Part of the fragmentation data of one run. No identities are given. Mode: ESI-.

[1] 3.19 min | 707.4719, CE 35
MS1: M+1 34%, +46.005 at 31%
164.879 73 | 236.770 87 | 271.274 77 | 281.249 100 | 339.943 78 | 367.377 77 | 476.081 85 | 525.541 92

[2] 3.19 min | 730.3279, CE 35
96.898 20 | 100.934 57 | 158.975 44 | 168.174 19 | 418.084 27 | 462.289 86 | 552.339 100 | 594.386 67 | 615.097 21 | 684.436 83

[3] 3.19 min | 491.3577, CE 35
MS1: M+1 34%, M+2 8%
78.980 100 | 79.068 83 | 124.076 98 | 145.937 74 | 151.194 86 | 171.092 88 | 223.212 77 | 396.447 97

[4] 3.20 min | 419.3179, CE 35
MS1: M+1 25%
89.024 100 | 99.933 16 | 101.851 17 | 148.956 38 | 250.101 21 | 299.203 17 | 309.060 18 | 357.282 26 | 387.957 20

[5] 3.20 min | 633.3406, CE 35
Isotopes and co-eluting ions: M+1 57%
90.999 83 | 166.802 100 | 242.098 90 | 289.156 96 | 357.887 87 | 462.330 98 | 529.619 94 | 615.284 88

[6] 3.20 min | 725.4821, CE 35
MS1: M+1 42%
94.929 84 | 100.869 90 | 110.905 100 | 202.093 84 | 314.040 83 | 319.875 86 | 426.204 94 | 444.918 100 | 449.246 94 | 463.353 86

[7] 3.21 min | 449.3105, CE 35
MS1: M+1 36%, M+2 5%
75.032 57 | 89.899 59 | 91.006 64 | 124.873 64 | 158.098 59 | 184.871 73 | 209.029 66 | 299.919 57 | 407.351 100 | 413.301 63

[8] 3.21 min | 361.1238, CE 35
61.988 100 | 73.667 9 | 89.024 9 | 90.795 9 | 91.777 9 | 96.597 8 | 114.735 9 | 173.402 50 | 173.412 34 | 320.627 9

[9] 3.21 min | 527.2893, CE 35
186.928 66 | 236.816 22 | 254.916 100 | 322.903 48 | 390.834 23 | 391.232 100 | 412.880 30 | 430.090 25 | 459.426 21 | 481.282 52

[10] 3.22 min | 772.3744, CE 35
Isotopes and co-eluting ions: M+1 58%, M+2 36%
100.933 50 | 158.975 59 | 202.883 65 | 284.164 65 | 294.328 75 | 458.975 73 | 595.383 100 | 734.670 78

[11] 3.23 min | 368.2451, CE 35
156.998 12 | 179.019 11 | 183.050 17 | 199.044 33 | 220.045 11 | 224.076 54 | 264.034 15 | 282.045 12 | 296.097 50 | 324.092 100

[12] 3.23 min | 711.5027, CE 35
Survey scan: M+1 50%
87.886 77 | 283.810 93 | 299.843 95 | 369.776 91 | 446.289 100

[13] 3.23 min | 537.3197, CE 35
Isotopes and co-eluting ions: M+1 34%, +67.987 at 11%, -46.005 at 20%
105.869 6 | 105.873 5 | 112.985 10 | 226.845 5 | 235.184 5 | 263.189 5 | 287.717 5 | 459.325 100 | 491.193 7 | 491.315 6

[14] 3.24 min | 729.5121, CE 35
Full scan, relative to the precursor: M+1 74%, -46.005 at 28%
86.916 60 | 87.080 76 | 245.805 68 | 281.248 100

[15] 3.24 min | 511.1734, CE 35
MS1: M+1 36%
102.956 39 | 182.948 20 | 238.870 23 | 238.931 25 | 267.020 17 | 315.061 37 | 333.072 100 | 399.434 22 | 465.169 85 | 502.295 19

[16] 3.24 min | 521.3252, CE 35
112.985 18 | 163.112 82 | 248.899 8 | 248.959 5 | 267.268 7 | 460.296 15 | 475.319 10 | 477.393 100

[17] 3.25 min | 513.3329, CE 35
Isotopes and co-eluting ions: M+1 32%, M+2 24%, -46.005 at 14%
240.927 98 | 244.736 100 | 286.944 94 | 479.435 97

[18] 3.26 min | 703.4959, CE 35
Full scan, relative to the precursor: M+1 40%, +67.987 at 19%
98.121 48 | 105.874 55 | 120.161 46 | 197.873 47 | 211.959 48 | 219.067 51 | 255.233 100 | 331.961 52 | 501.791 54 | 559.865 53

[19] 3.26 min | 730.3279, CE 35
130.902 40 | 158.975 72 | 189.905 29 | 227.244 31 | 418.172 29 | 462.287 89 | 552.337 77 | 594.384 45 | 653.397 35 | 684.437 100

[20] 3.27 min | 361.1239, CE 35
61.988 100 | 70.053 7 | 80.977 9 | 157.181 10 | 166.187 8 | 221.072 9 | 308.683 9 | 354.093 8

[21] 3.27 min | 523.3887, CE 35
149.060 61 | 151.039 11 | 164.115 14 | 165.055 27 | 183.065 12 | 442.957 11 | 477.356 100 | 479.399 38

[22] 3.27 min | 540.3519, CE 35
83.939 84 | 111.865 89 | 158.186 89 | 158.975 89 | 174.980 91 | 338.809 94 | 480.307 100

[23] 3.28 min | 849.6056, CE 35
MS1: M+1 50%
109.886 52 | 142.933 68 | 180.035 60 | 186.047 59 | 815.685 81 | 849.605 100

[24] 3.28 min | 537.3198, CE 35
112.985 19 | 123.118 13 | 155.168 14 | 238.836 13 | 244.912 13 | 250.095 14 | 358.094 15 | 398.913 14 | 426.456 17 | 459.325 100

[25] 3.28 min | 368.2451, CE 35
156.997 12 | 183.049 13 | 199.045 29 | 224.076 76 | 264.034 12 | 266.013 12 | 268.065 24 | 296.097 57 | 324.092 100 | 342.821 12

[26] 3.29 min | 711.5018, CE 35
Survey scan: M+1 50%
316.367 100 | 331.056 79 | 484.908 86 | 628.357 96 | 654.791 100

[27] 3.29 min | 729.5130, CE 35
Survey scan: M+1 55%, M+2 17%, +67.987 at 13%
94.119 35 | 269.760 31 | 281.249 100 | 283.089 32 | 286.000 32 | 313.701 32

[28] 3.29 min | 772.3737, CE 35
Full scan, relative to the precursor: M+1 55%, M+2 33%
100.933 69 | 158.975 75 | 332.909 37 | 441.883 41 | 462.284 58 | 509.710 41 | 594.380 100 | 596.002 37 | 626.966 45 | 726.477 60

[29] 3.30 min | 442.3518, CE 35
66.028 87 | 72.034 78 | 90.031 100 | 100.116 70 | 156.203 82 | 238.870 81 | 328.149 90

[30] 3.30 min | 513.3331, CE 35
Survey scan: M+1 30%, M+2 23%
73.637 10 | 89.147 10 | 105.720 14 | 124.180 10 | 133.572 13 | 163.548 11 | 172.426 10 | 173.406 100 | 379.869 10 | 467.169 10

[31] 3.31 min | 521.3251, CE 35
112.985 38 | 163.112 81 | 248.899 17 | 248.959 12 | 316.886 14 | 316.947 8 | 384.874 6 | 460.296 26 | 475.320 20 | 477.393 100

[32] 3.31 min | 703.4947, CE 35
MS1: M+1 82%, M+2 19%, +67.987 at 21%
134.915 46 | 212.028 41 | 255.233 100 | 268.229 48 | 288.780 42 | 333.743 39 | 455.544 39 | 476.378 43

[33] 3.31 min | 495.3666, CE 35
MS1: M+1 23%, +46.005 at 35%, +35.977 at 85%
137.129 88 | 265.102 83 | 327.393 94 | 460.290 100

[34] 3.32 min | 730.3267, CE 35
100.933 41 | 146.954 24 | 158.976 38 | 283.264 23 | 375.239 28 | 462.289 100 | 552.338 79 | 594.386 71 | 684.435 82 | 702.071 23

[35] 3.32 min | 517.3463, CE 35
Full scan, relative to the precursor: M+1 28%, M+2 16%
104.141 20 | 112.985 100 | 154.938 20 | 174.067 24 | 176.900 32 | 198.867 22 | 211.071 20 | 313.734 24 | 333.874 24 | 419.351 51

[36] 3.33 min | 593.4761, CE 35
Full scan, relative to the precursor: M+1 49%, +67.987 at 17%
112.985 100 | 163.798 12 | 281.247 40 | 311.222 42 | 327.298 16 | 392.890 15 | 512.665 14 | 593.476 24

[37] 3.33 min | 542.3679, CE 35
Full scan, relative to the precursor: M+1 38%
78.910 91 | 80.037 81 | 258.292 85 | 269.941 83 | 316.178 99 | 397.362 100

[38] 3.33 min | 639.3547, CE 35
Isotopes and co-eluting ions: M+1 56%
100.875 7 | 100.933 83 | 115.920 51 | 128.865 6 | 158.975 100 | 182.815 8 | 283.116 8 | 348.148 6 | 410.870 8 | 633.238 8

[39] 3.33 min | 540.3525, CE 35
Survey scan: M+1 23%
101.368 13 | 137.746 13 | 143.386 15 | 161.757 14 | 173.403 100 | 173.412 31 | 197.023 16 | 251.712 13 | 280.868 18 | 405.536 15

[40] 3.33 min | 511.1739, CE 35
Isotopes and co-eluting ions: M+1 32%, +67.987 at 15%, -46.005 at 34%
102.956 27 | 112.985 12 | 225.999 10 | 238.930 18 | 260.881 13 | 292.070 10 | 315.062 39 | 333.072 100 | 465.169 80 | 506.709 11

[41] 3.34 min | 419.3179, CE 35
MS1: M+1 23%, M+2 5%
65.003 22 | 89.024 100 | 120.927 23 | 193.036 21 | 204.162 22 | 216.943 32 | 355.871 26 | 357.282 59

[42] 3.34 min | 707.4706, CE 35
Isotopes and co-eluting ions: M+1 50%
99.008 87 | 104.049 88 | 105.846 81 | 135.857 77 | 155.870 86 | 159.118 76 | 272.935 79 | 363.768 100 | 654.783 86 | 675.122 97

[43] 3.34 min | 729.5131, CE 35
103.881 14 | 136.992 13 | 199.965 14 | 219.086 14 | 269.307 15 | 281.249 100 | 283.265 100 | 453.686 16

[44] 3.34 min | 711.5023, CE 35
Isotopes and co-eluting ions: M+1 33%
147.288 17 | 147.298 19 | 147.306 42 | 147.317 44 | 147.326 28 | 147.333 14 | 147.343 17 | 147.351 14 | 173.406 100 | 281.249 23

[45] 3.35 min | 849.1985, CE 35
109.128 58 | 165.039 90 | 223.027 93 | 310.860 86 | 368.401 90 | 604.028 100

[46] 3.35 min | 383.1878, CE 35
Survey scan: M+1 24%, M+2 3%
84.938 4 | 99.925 15 | 100.933 8 | 115.920 5 | 116.928 40 | 253.253 2 | 339.198 3 | 353.178 2 | 371.190 3 | 383.188 100

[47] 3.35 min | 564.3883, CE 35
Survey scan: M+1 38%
84.009 100 | 86.042 25 | 93.008 28 | 104.909 22 | 146.877 24 | 157.805 21 | 174.801 29 | 213.047 25 | 288.970 22 | 467.308 25

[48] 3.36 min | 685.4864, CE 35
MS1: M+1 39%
174.955 23 | 242.941 18 | 246.831 17 | 255.231 47 | 273.287 18 | 413.220 100 | 449.755 18 | 481.210 34 | 507.318 45 | 639.413 19

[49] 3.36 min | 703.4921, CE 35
209.118 18 | 255.233 100 | 273.227 14 | 305.354 14 | 393.096 13 | 485.587 15 | 540.196 14

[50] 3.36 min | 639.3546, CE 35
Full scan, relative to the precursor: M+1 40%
100.933 89 | 101.933 40 | 115.920 62 | 158.975 100 | 340.018 26 | 400.409 28 | 491.391 27 | 521.312 28 | 554.264 29 | 580.242 31

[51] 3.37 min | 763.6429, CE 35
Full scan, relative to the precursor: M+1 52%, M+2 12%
137.060 19 | 155.070 10 | 283.263 16 | 341.304 51 | 419.351 96 | 627.518 100 | 699.565 12 | 703.536 14 | 717.568 48 | 736.755 8

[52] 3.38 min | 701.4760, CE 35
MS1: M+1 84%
91.902 30 | 97.104 35 | 97.887 33 | 105.117 35 | 255.233 100 | 655.340 40

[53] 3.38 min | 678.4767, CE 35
217.889 87 | 276.944 100 | 283.828 93 | 374.096 92 | 535.520 86 | 554.576 88

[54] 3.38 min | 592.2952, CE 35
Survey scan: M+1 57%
110.975 13 | 148.825 8 | 191.977 7 | 226.020 11 | 251.998 17 | 283.263 29 | 459.915 9 | 488.250 11 | 548.306 14 | 592.295 100

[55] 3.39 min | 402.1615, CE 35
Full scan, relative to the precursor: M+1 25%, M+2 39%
93.065 12 | 118.899 23 | 119.907 19 | 129.975 18 | 240.096 13 | 251.964 13 | 331.662 13 | 340.291 13 | 366.185 42 | 402.162 100

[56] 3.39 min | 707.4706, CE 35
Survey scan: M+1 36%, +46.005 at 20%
133.152 51 | 182.867 58 | 268.218 63 | 281.249 100

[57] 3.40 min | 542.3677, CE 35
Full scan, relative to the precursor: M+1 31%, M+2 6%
105.936 100 | 305.360 79 | 313.972 87 | 364.078 82 | 439.653 85

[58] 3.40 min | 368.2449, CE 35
61.988 9 | 90.975 10 | 183.050 15 | 199.045 21 | 224.076 63 | 226.019 12 | 266.014 12 | 268.066 11 | 296.097 52 | 324.092 100

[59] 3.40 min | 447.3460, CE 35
146.960 7 | 151.075 6 | 174.955 32 | 179.070 18 | 242.942 15 | 269.032 4 | 401.129 3 | 419.351 8 | 429.334 3 | 447.346 100

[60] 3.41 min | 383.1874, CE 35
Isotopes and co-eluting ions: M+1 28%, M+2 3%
84.938 4 | 99.925 10 | 100.933 6 | 115.920 5 | 116.928 35 | 339.198 3 | 353.178 2 | 371.187 2 | 383.188 100

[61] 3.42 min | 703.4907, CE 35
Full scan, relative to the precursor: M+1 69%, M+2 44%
91.954 22 | 245.970 21 | 255.233 100 | 268.298 22 | 278.766 25 | 283.265 29 | 377.085 21 | 455.516 22 | 556.091 26 | 703.494 32

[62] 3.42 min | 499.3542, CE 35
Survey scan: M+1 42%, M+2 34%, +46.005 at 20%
158.977 86 | 220.159 91 | 227.874 100 | 246.892 81

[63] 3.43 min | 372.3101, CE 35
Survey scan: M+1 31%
89.866 80 | 90.091 77 | 106.870 100 | 118.007 79 | 137.135 88 | 173.012 74 | 266.333 91 | 290.222 82 | 312.255 81 | 368.124 72

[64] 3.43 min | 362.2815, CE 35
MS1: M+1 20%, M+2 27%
61.988 100 | 154.138 99 | 237.726 89 | 262.863 92 | 306.111 96

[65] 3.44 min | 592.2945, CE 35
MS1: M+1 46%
133.986 27 | 168.152 26 | 173.865 21 | 251.999 33 | 325.231 23 | 406.836 23 | 507.457 23 | 548.306 34 | 587.383 27 | 592.295 100

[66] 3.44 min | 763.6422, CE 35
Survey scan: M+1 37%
137.060 9 | 164.188 8 | 266.292 8 | 330.901 9 | 341.303 17 | 376.225 10 | 419.350 36 | 627.519 100 | 656.313 11 | 717.568 53

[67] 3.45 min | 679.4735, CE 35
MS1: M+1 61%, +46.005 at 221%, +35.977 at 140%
131.037 66 | 187.006 59 | 392.048 56 | 413.220 66 | 493.735 60 | 520.074 63 | 543.179 100 | 604.219 62

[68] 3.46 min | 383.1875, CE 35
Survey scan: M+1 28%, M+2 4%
84.938 3 | 99.925 10 | 100.933 7 | 115.920 3 | 116.928 32 | 237.975 1 | 339.198 3 | 371.189 2 | 383.188 100

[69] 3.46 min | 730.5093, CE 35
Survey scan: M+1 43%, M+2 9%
91.022 19 | 100.933 20 | 158.976 20 | 165.041 81 | 223.028 21 | 281.249 29 | 462.288 91 | 552.338 100 | 594.386 80 | 684.436 89

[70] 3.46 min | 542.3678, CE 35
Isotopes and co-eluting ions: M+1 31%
77.010 21 | 81.971 20 | 88.089 22 | 115.040 26 | 130.033 20 | 239.291 20 | 283.990 20 | 320.264 23 | 408.319 100 | 410.336 21

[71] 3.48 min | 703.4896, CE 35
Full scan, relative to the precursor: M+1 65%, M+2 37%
82.058 74 | 283.264 100 | 335.352 87 | 353.140 88 | 451.251 92 | 545.983 89 | 590.054 84

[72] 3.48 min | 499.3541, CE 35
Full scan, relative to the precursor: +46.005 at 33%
74.020 75 | 158.978 78 | 215.071 78 | 221.183 78 | 345.661 82 | 408.467 100

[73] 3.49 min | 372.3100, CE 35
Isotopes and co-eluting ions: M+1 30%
88.937 81 | 114.917 92 | 162.935 100 | 168.978 88 | 174.816 84 | 275.196 91

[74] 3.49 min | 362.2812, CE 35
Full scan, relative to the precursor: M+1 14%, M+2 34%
61.988 44 | 62.569 18 | 85.261 15 | 113.390 15 | 123.491 16 | 136.413 15 | 143.595 19 | 173.404 100 | 225.063 15 | 360.329 16

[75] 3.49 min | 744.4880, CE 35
105.871 58 | 138.850 69 | 152.826 69 | 219.023 89 | 247.313 84 | 257.325 100 | 535.127 97 | 619.519 97

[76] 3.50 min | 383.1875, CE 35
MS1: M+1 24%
87.016 7 | 99.925 15 | 116.928 22 | 214.024 7 | 224.846 9 | 277.870 8 | 311.340 7 | 321.254 7 | 370.044 8 | 383.188 100

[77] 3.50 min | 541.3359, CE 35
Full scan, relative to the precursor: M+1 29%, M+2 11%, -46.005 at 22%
87.008 47 | 148.036 29 | 179.088 29 | 343.119 29 | 381.336 28 | 407.315 100 | 407.351 41 | 423.345 66 | 435.346 35 | 451.338 40

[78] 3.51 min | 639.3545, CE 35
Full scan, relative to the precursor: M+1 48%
90.127 9 | 100.933 91 | 115.920 37 | 134.997 9 | 158.975 100 | 206.195 10 | 262.035 9

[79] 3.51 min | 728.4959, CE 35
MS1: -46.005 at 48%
107.143 81 | 132.137 82 | 161.814 83 | 373.313 82 | 421.691 80 | 616.142 100

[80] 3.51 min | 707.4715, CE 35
113.929 98 | 207.985 83 | 209.035 81 | 231.153 79 | 329.167 81 | 334.045 78 | 412.481 83 | 415.142 80 | 665.258 100

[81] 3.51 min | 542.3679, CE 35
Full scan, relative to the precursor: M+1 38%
180.188 84 | 212.217 73 | 264.939 76 | 316.322 74 | 469.107 100

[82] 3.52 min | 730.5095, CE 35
91.022 25 | 149.010 27 | 165.041 100 | 166.041 16 | 223.029 33 | 224.029 13 | 462.288 23 | 552.338 27 | 594.385 20 | 684.437 22

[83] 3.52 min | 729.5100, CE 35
91.022 22 | 149.010 24 | 165.041 100 | 223.029 30 | 239.060 13 | 283.264 5

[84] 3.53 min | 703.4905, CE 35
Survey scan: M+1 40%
111.848 92 | 122.943 80 | 204.027 90 | 225.122 86 | 588.318 84 | 646.880 92 | 669.837 100 | 701.224 96

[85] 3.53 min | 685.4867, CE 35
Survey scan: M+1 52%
91.075 59 | 112.985 100 | 144.069 67 | 465.018 76 | 507.314 71 | 584.445 70 | 607.576 78

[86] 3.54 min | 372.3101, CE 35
70.897 99 | 84.078 87 | 158.829 100 | 263.703 88

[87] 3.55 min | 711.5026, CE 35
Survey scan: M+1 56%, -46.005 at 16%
146.027 84 | 199.792 86 | 205.175 100 | 209.035 85 | 216.881 79 | 423.742 92 | 570.866 86 | 570.960 90

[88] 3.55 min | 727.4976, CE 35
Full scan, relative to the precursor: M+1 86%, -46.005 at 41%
105.852 42 | 112.985 43 | 129.975 37 | 159.880 34 | 162.090 34 | 173.141 33 | 200.190 34 | 281.249 100 | 343.050 33 | 717.171 35

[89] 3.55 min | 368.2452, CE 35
73.918 15 | 107.015 15 | 156.998 15 | 170.803 15 | 183.049 28 | 199.044 26 | 224.076 72 | 268.066 34 | 296.097 75 | 324.092 100

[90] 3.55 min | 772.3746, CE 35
100.933 26 | 136.122 24 | 151.010 32 | 158.974 72 | 171.853 30 | 243.085 35 | 554.746 32 | 594.382 100 | 690.995 34 | 726.476 58

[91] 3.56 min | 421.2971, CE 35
77.085 35 | 89.024 100 | 130.833 30 | 148.956 57 | 204.198 27 | 216.943 35 | 373.179 32

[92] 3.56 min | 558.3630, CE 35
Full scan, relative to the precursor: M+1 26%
84.929 91 | 126.879 76 | 142.819 100 | 153.018 75 | 169.035 77 | 200.159 83 | 375.851 84 | 375.970 88 | 471.904 81

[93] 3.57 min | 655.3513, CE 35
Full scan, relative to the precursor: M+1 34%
100.933 87 | 115.920 66 | 158.975 100 | 167.899 24 | 220.251 28 | 312.105 26 | 363.318 29 | 389.775 29

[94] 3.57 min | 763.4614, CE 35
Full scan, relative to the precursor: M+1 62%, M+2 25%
122.119 6 | 218.223 6 | 311.148 25 | 369.786 6 | 381.227 100 | 417.258 7 | 469.993 6 | 573.783 7 | 627.520 31 | 717.569 17

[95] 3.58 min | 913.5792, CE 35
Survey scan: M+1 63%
93.951 5 | 96.132 6 | 123.960 8 | 166.081 9 | 212.930 9 | 257.153 26 | 388.809 10 | 692.526 13 | 913.580 100

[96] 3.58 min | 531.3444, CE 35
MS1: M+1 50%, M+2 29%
84.008 97 | 110.008 82 | 120.881 84 | 219.276 88 | 438.708 100

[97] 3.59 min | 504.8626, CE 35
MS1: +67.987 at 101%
129.154 60 | 164.926 82 | 174.955 100 | 197.009 55 | 334.658 52 | 378.346 51 | 459.998 46 | 493.917 51

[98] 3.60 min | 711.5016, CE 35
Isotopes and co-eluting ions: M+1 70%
86.101 85 | 87.078 84 | 108.873 77 | 238.908 100 | 262.128 82 | 477.002 86 | 532.114 94 | 643.364 95

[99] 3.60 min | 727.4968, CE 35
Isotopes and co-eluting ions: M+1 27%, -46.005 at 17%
112.986 95 | 152.044 44 | 208.821 46 | 281.249 100

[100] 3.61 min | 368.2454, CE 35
146.814 13 | 156.997 23 | 183.049 21 | 199.045 31 | 224.076 57 | 238.090 14 | 264.875 13 | 268.065 23 | 296.097 59 | 324.092 100

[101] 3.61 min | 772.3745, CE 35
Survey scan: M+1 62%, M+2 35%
100.933 59 | 158.974 100 | 276.993 29 | 314.196 30 | 327.886 30 | 462.284 41 | 594.380 44 | 654.911 30 | 726.478 36 | 733.314 30

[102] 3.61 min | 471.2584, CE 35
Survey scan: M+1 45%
89.024 100 | 139.006 38 | 190.075 23 | 190.230 23 | 326.203 24 | 390.652 27 | 419.169 24

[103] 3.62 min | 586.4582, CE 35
128.018 60 | 141.043 63 | 198.877 62 | 242.804 60 | 247.178 62 | 295.293 61 | 337.087 60 | 492.186 78 | 494.281 81 | 540.352 100

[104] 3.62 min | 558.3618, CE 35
77.013 95 | 153.050 94 | 161.822 89 | 219.961 100 | 322.833 94

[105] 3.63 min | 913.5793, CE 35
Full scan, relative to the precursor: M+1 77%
101.849 2 | 187.824 2 | 229.175 2 | 251.079 3 | 257.153 19 | 277.179 4 | 378.021 3 | 444.301 3 | 605.382 7 | 913.579 100

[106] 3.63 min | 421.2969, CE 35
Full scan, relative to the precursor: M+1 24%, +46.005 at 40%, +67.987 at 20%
89.024 100 | 103.115 26 | 107.134 25 | 109.945 28 | 148.956 48 | 163.861 30 | 169.117 27 | 184.812 30 | 216.944 27 | 375.272 35

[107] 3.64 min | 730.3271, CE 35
100.934 33 | 115.920 24 | 158.975 28 | 462.289 63 | 516.542 19 | 546.115 21 | 552.339 87 | 569.855 19 | 594.386 49 | 684.436 100

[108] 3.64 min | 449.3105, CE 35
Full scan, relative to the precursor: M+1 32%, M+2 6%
77.058 71 | 85.892 79 | 237.053 78 | 246.884 100

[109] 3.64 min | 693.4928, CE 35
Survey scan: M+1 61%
93.890 68 | 105.080 64 | 358.749 67 | 489.166 65 | 575.248 67 | 582.034 69 | 598.414 85 | 629.519 100 | 647.336 85 | 647.531 89

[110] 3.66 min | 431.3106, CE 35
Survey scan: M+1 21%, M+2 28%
67.930 82 | 93.011 100 | 94.981 85 | 164.125 94 | 215.888 92 | 311.868 91 | 376.211 100

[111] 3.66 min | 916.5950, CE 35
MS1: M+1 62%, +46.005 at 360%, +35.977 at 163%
146.991 19 | 171.107 18 | 173.993 20 | 193.962 22 | 231.772 27 | 259.168 22 | 338.416 24 | 374.657 26 | 453.054 28 | 916.598 100

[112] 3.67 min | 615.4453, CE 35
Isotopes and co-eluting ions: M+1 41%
105.113 83 | 105.933 87 | 146.827 81 | 532.923 100

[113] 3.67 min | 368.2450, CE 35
156.998 12 | 183.049 13 | 199.045 28 | 222.024 13 | 224.076 64 | 229.069 12 | 268.066 18 | 287.968 11 | 296.097 48 | 324.092 100

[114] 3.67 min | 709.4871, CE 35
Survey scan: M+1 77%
84.020 89 | 105.877 97 | 107.077 79 | 141.130 77 | 335.686 74 | 341.844 100 | 396.287 81 | 429.514 97 | 431.858 88 | 627.450 100

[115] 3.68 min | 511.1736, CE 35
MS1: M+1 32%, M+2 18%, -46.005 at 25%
102.956 36 | 174.862 14 | 235.814 14 | 238.870 15 | 238.930 16 | 243.967 13 | 315.062 24 | 333.072 100 | 419.159 13 | 465.168 56

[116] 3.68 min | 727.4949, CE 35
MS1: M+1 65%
86.026 37 | 90.072 37 | 112.986 100 | 265.935 34 | 271.714 36 | 281.249 83 | 297.061 35 | 640.329 40 | 640.390 41 | 694.260 39

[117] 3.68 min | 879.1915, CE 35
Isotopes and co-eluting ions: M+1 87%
132.877 30 | 150.838 44 | 164.073 37 | 165.040 33 | 206.779 35 | 215.825 39 | 223.027 100 | 258.292 43 | 598.343 56 | 859.572 44

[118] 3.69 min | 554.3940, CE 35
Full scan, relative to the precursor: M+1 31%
79.980 10 | 402.150 10 | 429.347 13 | 435.694 12 | 459.842 12 | 554.394 100

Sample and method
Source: Homo sapiens
Mass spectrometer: Obitrap ID-X Tribrid
Run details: clinical group: deceased body donor; decomposition stage: Fresh; method: HILIC, negative ESI, metabolomics; material: tibial bone; time: 2-10 days (fresh, pre-placement)
Data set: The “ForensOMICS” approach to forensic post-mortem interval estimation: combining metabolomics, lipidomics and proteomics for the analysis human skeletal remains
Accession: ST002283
